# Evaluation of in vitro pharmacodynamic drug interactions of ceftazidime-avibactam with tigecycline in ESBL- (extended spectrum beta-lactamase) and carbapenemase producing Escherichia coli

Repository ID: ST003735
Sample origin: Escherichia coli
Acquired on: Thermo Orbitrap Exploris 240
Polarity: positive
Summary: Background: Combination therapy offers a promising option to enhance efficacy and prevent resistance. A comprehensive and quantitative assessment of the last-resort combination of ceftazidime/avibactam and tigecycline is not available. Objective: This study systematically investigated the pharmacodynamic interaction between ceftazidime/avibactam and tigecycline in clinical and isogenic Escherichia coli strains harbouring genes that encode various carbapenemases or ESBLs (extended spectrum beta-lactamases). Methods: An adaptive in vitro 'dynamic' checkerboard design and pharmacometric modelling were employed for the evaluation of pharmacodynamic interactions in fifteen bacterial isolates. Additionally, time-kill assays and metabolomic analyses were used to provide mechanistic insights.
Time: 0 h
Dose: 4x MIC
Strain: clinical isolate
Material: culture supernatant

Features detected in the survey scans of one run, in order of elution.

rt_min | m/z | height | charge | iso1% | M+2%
13.29 | 477.2704 | 6.3e5 | - | - | -
13.29 | 112.0756 | 5.7e5 | - | - | -
13.31 | 269.1494 | 3.2e6 | 1 | 17 | -
13.31 | 173.1283 | 1.8e6 | - | - | -
13.31 | 228.4164 | 6.7e5 | - | - | -
13.31 | 655.3402 | 5.7e5 | - | - | -
13.32 | 130.0834 | 2.1e6 | - | - | -
13.32 | 101.1072 | 1.4e6 | - | - | -
13.32 | 373.2079 | 8.1e5 | - | - | -
13.32 | 131.0831 | 8.1e5 | - | - | -
13.32 | 130.0819 | 7.0e5 | - | - | -
13.32 | 317.1929 | 6.6e5 | - | - | -
13.32 | 130.0654 | 6.2e5 | - | - | -
13.34 | 225.1266 | 5.0e6 | - | - | -
13.34 | 439.2184 | 3.8e6 | 1 | 24 | -
13.34 | 358.2083 | 1.7e6 | 1 | 17 | -
13.34 | 542.2926 | 1.3e6 | 1 | 36 | -
13.34 | 130.1053 | 1.1e6 | - | - | -
13.35 | 130.0894 | 1.2e6 | - | - | -
13.37 | 290.1457 | 4.9e6 | 1 | 13 | -
13.37 | 147.1175 | 3.1e6 | - | - | -
13.37 | 277.1392 | 2.9e6 | - | - | -
13.37 | 147.1191 | 1.0e6 | - | - | -
13.38 | 371.2321 | 1.3e6 | 1 | 20 | -
13.38 | 396.2366 | 1.1e6 | 2 | 46 | -
13.38 | 459.2671 | 6.5e5 | - | - | -
13.40 | 333.2130 | 5.8e6 | 1 | 16 | -
13.40 | 131.0895 | 5.6e6 | - | - | -
13.40 | 86.0963 | 5.5e6 | - | - | -
13.40 | 375.2236 | 4.0e6 | 1 | 21 | -
13.40 | 695.3280 | 1.3e6 | 2 | 60 | -
13.40 | 569.7774 | 1.0e6 | 2 | 50 | -
13.41 | 490.2503 | 3.7e6 | 1 | 21 | 2
13.41 | 376.2189 | 6.2e5 | - | - | -
13.43 | 557.3036 | 2.6e6 | 1 | 34 | -
13.43 | 103.1229 | 8.3e5 | - | - | -
13.44 | 507.2776 | 3.1e6 | 2 | 54 | -
13.44 | 218.1498 | 2.9e6 | 1 | 12 | -
13.44 | 331.2086 | 1.5e6 | 1 | 15 | -
13.46 | 285.2031 | 4.0e6 | 1 | 12 | -
13.46 | 150.0582 | 2.9e6 | - | - | -
13.46 | 494.3081 | 8.2e5 | 1 | 29 | -
13.46 | 662.3116 | 7.3e5 | 2 | 68 | -
13.46 | 247.6579 | 7.3e5 | - | - | -
13.46 | 539.7729 | 7.2e5 | 2 | 50 | -
13.46 | 388.2189 | 6.3e5 | 1 | 24 | -
13.48 | 90.0548 | 3.3e6 | - | - | -
13.48 | 205.1182 | 6.9e5 | - | - | -
13.49 | 249.0452 | 2.3e6 | - | - | -
13.49 | 241.0311 | 2.0e6 | 1 | 7 | 8
13.49 | 245.0381 | 1.3e6 | - | - | -
13.49 | 258.1447 | 9.8e5 | - | - | -
13.49 | 143.1053 | 7.7e5 | - | - | -
13.52 | 304.1614 | 2.1e6 | 1 | 14 | -
13.52 | 278.6510 | 8.8e5 | - | - | -
13.54 | 304.1744 | 8.6e5 | - | - | -
13.57 | 72.0807 | 2.6e6 | - | - | -
13.57 | 526.2433 | 6.6e5 | 2 | 60 | -
13.58 | 213.0981 | 6.6e6 | 1 | 8 | 2
13.58 | 555.2769 | 1.6e6 | 1 | 31 | 6
13.58 | 690.3120 | 1.1e6 | 2 | 67 | -
13.61 | 243.1087 | 1.6e6 | 1 | 11 | 8
13.61 | 427.7092 | 1.2e6 | 2 | 42 | -
13.61 | 289.1868 | 8.6e5 | 1 | 16 | -
13.61 | 468.1974 | 6.7e5 | 1 | 22 | -
13.61 | 192.0865 | 6.4e5 | - | - | -
13.63 | 290.1457 | 1.4e6 | 1 | 10 | -
13.63 | 501.3755 | 9.3e5 | 1 | 29 | -
13.63 | 251.1915 | 6.4e5 | 2 | 35 | -
13.64 | 397.2556 | 3.0e6 | 1 | 20 | -
13.64 | 120.0654 | 2.7e6 | - | - | -
13.64 | 277.1392 | 2.3e6 | 1 | 14 | -
13.64 | 409.7525 | 6.2e5 | 2 | 45 | -
13.66 | 90.0548 | 3.2e6 | - | - | -
13.66 | 360.1988 | 8.0e5 | 1 | 14 | -
13.67 | 247.1532 | 8.9e5 | - | - | -
13.67 | 354.1769 | 8.5e5 | 1 | 17 | -
13.69 | 72.0806 | 2.5e6 | - | - | -
13.69 | 276.1554 | 2.1e6 | 1 | 13 | -
13.69 | 104.0705 | 1.8e6 | - | - | -
13.72 | 766.8694 | 6.8e5 | 2 | 59 | -
13.73 | 490.2503 | 2.2e6 | 1 | 20 | -
13.73 | 134.1003 | 1.7e6 | - | - | -
13.73 | 421.2116 | 5.9e5 | 2 | 38 | -
13.75 | 481.3162 | 5.7e5 | 1 | 27 | -
13.75 | 133.0990 | 5.7e5 | - | - | -
13.77 | 262.1395 | 3.2e6 | 1 | 12 | 4
13.77 | 258.1943 | 7.3e5 | 1 | 12 | -
13.78 | 301.2231 | 2.7e6 | 1 | 17 | -
13.80 | 129.1021 | 4.3e6 | - | - | -
13.80 | 74.0599 | 9.6e5 | - | - | -
13.80 | 240.1706 | 7.7e5 | - | - | -
13.81 | 588.4072 | 2.9e6 | 1 | 34 | 7
13.81 | 294.7074 | 2.8e6 | 2 | 34 | -
13.81 | 439.1950 | 6.2e5 | 2 | 36 | -
13.83 | 450.7119 | 6.5e5 | 2 | 38 | -
13.83 | 526.2980 | 5.9e5 | 1 | 28 | -
13.84 | 266.1660 | 6.5e5 | 2 | 32 | -
13.86 | 72.0807 | 2.5e6 | - | - | -
13.86 | 243.1087 | 2.0e6 | 1 | 11 | 4
13.87 | 118.0861 | 3.6e6 | - | - | -
13.87 | 277.1635 | 1.0e6 | - | - | -
13.87 | 577.7749 | 8.2e5 | 2 | 65 | -
13.87 | 374.2144 | 6.1e5 | - | - | -
13.89 | 425.2617 | 4.4e6 | 1 | 18 | 3
13.89 | 512.2823 | 9.8e5 | 1 | 20 | -
13.90 | 200.1393 | 2.1e6 | - | - | -
13.90 | 213.1346 | 1.5e6 | - | - | -
13.90 | 467.7059 | 8.4e5 | 2 | 44 | -
13.90 | 425.2141 | 8.2e5 | 1 | 18 | -
13.90 | 390.2094 | 6.1e5 | - | - | -
13.92 | 74.0599 | 9.0e5 | - | - | -
13.94 | 690.3121 | 2.7e6 | 2 | 66 | -
13.94 | 219.1472 | 1.0e6 | 1 | 12 | -
13.94 | 240.1316 | 6.1e5 | - | - | -
13.95 | 360.1988 | 1.2e6 | 1 | 15 | -
13.98 | 166.0861 | 4.9e6 | - | - | -
13.98 | 118.0862 | 3.6e6 | - | - | -
13.98 | 90.0548 | 3.4e6 | - | - | -
13.98 | 120.0654 | 2.6e6 | - | - | -
14.00 | 70.0650 | 3.7e6 | - | - | -
14.01 | 129.1021 | 1.8e6 | 1 | 8 | -
14.04 | 201.1233 | 3.1e6 | 1 | 8 | -
14.06 | 218.1532 | 1.7e6 | - | - | -
14.06 | 577.2825 | 6.8e5 | 1 | 22 | -
14.07 | 294.1481 | 6.5e6 | 1 | 13 | 4
14.07 | 120.0654 | 2.6e6 | - | - | -
14.10 | 334.1608 | 8.8e5 | 1 | 14 | -
14.10 | 230.1498 | 6.7e5 | - | - | -
14.12 | 489.2413 | 7.2e5 | - | - | -
14.12 | 486.2487 | 5.8e5 | 2 | 48 | -
14.14 | 88.0392 | 3.8e6 | 1 | 3 | -
14.14 | 371.0251 | 1.1e6 | - | - | -
14.14 | 74.0599 | 9.1e5 | - | - | -
14.15 | 290.1458 | 1.6e6 | 1 | 11 | -
14.15 | 175.1189 | 9.1e5 | - | - | -
14.15 | 405.2092 | 8.3e5 | 1 | 18 | -
14.15 | 393.1988 | 7.8e5 | 2 | 32 | -
14.15 | 405.1980 | 5.9e5 | 1 | 20 | -
14.17 | 86.0963 | 4.1e6 | - | - | -
14.17 | 503.3186 | 8.6e5 | 1 | 26 | -
14.17 | 252.1630 | 7.8e5 | 2 | 32 | -
14.18 | 120.0655 | 2.4e6 | - | - | -
14.18 | 256.6450 | 7.8e5 | - | - | -
14.20 | 118.0862 | 3.4e6 | - | - | -
14.20 | 305.1585 | 6.2e5 | - | - | -
14.21 | 361.1829 | 3.5e6 | 1 | 13 | -
14.21 | 120.0654 | 2.6e6 | - | - | -
14.21 | 275.1714 | 9.6e5 | 1 | 15 | -
14.21 | 303.1774 | 7.9e5 | 1 | 18 | -
14.23 | 262.1509 | 6.4e6 | 1 | 9 | -
14.23 | 425.2142 | 2.9e6 | 1 | 19 | -
14.23 | 333.1403 | 1.4e6 | 1 | 14 | -
14.23 | 84.0807 | 1.2e6 | - | - | -
14.23 | 106.0498 | 1.1e6 | - | - | -
14.23 | 719.8678 | 6.5e5 | - | - | -
14.24 | 262.1397 | 2.5e6 | 1 | 11 | -
14.24 | 192.0866 | 1.4e6 | - | - | -
14.24 | 532.2722 | 7.8e5 | 1 | 26 | -
14.26 | 718.8648 | 2.1e6 | 2 | 70 | -
14.27 | 173.1283 | 2.6e6 | 1 | 10 | -
14.27 | 609.2608 | 1.5e6 | 1 | 27 | 10
14.29 | 130.0861 | 4.6e6 | - | - | -
14.29 | 573.2986 | 1.6e6 | 1 | 27 | -
14.29 | 84.0806 | 1.4e6 | 1 | 7 | -
14.29 | 269.1495 | 8.9e5 | - | - | -
14.29 | 428.7353 | 6.1e5 | 2 | 43 | -
14.30 | 347.1923 | 7.1e5 | - | - | -
14.32 | 163.1076 | 4.2e6 | 1 | 8 | -
14.32 | 72.0807 | 2.4e6 | - | - | -
14.32 | 128.0705 | 1.1e6 | - | - | -
14.32 | 318.2133 | 1.1e6 | 1 | 14 | -
14.32 | 333.1879 | 9.8e5 | 1 | 15 | 14
14.32 | 145.0970 | 7.6e5 | - | - | -
14.32 | 222.6556 | 6.7e5 | 2 | 22 | -
14.32 | 529.7407 | 6.2e5 | 2 | 42 | -
14.34 | 338.1821 | 3.8e6 | 1 | 14 | -
14.34 | 261.1556 | 1.1e6 | - | - | -
14.34 | 106.0498 | 1.0e6 | - | - | -
14.35 | 258.1448 | 2.4e6 | 1 | 11 | -
14.35 | 668.9932 | 1.2e6 | - | - | -
14.35 | 275.2076 | 8.0e5 | 1 | 18 | -
14.35 | 494.3083 | 7.5e5 | 1 | 22 | -
14.37 | 570.7854 | 9.0e5 | 2 | 61 | -
14.37 | 669.6617 | 7.0e5 | - | - | -
14.37 | 377.2030 | 6.3e5 | - | - | -
14.38 | 285.1655 | 1.9e6 | 1 | 14 | -
14.40 | 130.0861 | 3.5e6 | - | - | -
14.40 | 297.0481 | 2.9e6 | 1 | 8 | -
14.40 | 72.0807 | 2.4e6 | - | - | -
14.40 | 669.3274 | 1.2e6 | 1 | 15 | -
14.41 | 328.0630 | 1.3e6 | - | - | -
14.41 | 392.1666 | 6.0e5 | - | - | -
14.43 | 90.0548 | 3.4e6 | - | - | -
14.43 | 310.1760 | 3.1e6 | 1 | 19 | -
14.43 | 70.0649 | 2.8e6 | - | - | -
14.44 | 120.0654 | 2.4e6 | - | - | -
14.44 | 447.2309 | 1.3e6 | 1 | 19 | -
14.44 | 652.8202 | 1.0e6 | 2 | 66 | -
14.44 | 102.0548 | 6.7e5 | - | - | -
